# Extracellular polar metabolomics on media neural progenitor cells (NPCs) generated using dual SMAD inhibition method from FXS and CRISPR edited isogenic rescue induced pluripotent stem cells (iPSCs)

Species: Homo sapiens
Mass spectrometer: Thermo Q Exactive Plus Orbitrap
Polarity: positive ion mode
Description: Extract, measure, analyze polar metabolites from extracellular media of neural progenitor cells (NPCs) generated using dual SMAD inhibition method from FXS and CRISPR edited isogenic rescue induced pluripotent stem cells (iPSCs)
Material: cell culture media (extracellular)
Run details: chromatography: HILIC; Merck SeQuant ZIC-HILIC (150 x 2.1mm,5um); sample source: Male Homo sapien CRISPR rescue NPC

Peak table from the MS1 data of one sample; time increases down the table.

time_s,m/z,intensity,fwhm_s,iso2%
689,204.179,3.8e4,19,-
689,147.168,3.7e4,20,-
691,150.077,1.6e5,71,-
691,106.099,1.2e5,127,-
691,120.972,5.3e4,78,-
691,178.086,5.1e4,23,-
691,192.102,4.4e4,23,-
691,100.040,4.0e4,38,-
691,225.144,3.9e4,13,-
692,141.051,4.2e5,181,-
692,126.103,4.1e5,6,-
692,140.021,3.8e4,42,-
692,83.086,3.7e4,33,-
694,142.051,4.8e4,42,-
694,122.096,4.6e4,39,-
694,139.988,3.7e4,23,-
695,129.055,5.5e4,84,-
695,148.087,4.4e4,27,-
695,268.092,4.2e4,14,-
695,168.102,3.8e4,19,-
696,118.082,8.8e4,38,-
696,100.025,5.5e4,92,-
696,365.206,5.3e4,46,-
698,123.060,5.1e4,19,-
699,172.112,6.0e4,81,-
699,192.138,4.7e4,42,-
699,219.105,3.7e4,12,-
701,140.070,9.3e4,17,-
701,189.134,8.4e4,19,-
701,163.144,4.1e4,16,-
701,183.028,4.0e4,25,-
702,126.066,5.6e4,51,-
702,253.147,3.7e4,10,-
704,91.054,1.0e5,13,-
704,268.118,6.2e4,19,-
704,142.051,5.8e4,82,-
704,123.060,5.1e4,10,-
704,417.376,4.4e4,22,-
704,269.211,4.3e4,20,-
704,75.094,3.0e4,10,-
